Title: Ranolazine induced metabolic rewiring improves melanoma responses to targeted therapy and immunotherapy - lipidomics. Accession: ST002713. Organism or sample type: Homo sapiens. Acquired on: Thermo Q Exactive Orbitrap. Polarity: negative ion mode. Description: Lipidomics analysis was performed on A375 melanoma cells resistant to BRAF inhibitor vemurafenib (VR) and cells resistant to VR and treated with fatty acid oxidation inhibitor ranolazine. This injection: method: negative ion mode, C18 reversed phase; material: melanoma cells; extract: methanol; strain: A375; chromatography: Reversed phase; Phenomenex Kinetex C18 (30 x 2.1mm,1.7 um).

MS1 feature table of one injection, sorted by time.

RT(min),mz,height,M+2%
3.92,305.161,5.0e4,-
3.92,379.198,4.7e4,-
3.92,311.260,4.5e4,-
3.92,325.202,4.5e4,-
3.92,971.001,4.3e4,-
3.92,131.070,4.2e4,-
3.92,194.118,4.0e4,-
3.92,507.282,4.0e4,-
3.92,169.050,3.9e4,-
3.92,383.245,3.7e4,-
3.92,429.177,3.7e4,-
3.92,238.145,3.2e4,-
3.92,311.115,3.1e4,-
3.92,297.208,3.1e4,-
3.92,441.287,3.1e4,-
3.92,141.091,3.1e4,-
3.92,819.553,3.0e4,-
3.92,243.124,1.4e5,-
3.92,339.201,1.3e5,-
3.92,243.160,1.1e5,-
3.92,157.050,9.5e4,-
3.92,225.113,8.7e4,-
3.92,169.086,8.4e4,-
3.92,283.119,7.9e4,-
3.92,243.088,7.8e4,-
3.92,153.091,7.5e4,-
3.92,297.135,7.3e4,-
3.92,355.177,7.1e4,-
3.92,285.171,7.0e4,-
3.92,361.188,6.3e4,-
3.92,136.076,6.3e4,-
3.92,327.218,5.5e4,-
3.92,242.177,5.5e4,-
3.92,271.156,5.5e4,-
3.92,269.176,5.4e4,-
3.92,291.146,5.3e4,-
3.92,299.223,5.2e4,-
3.92,171.066,5.2e4,-
3.92,385.224,5.1e4,-
3.92,403.235,5.0e4,-
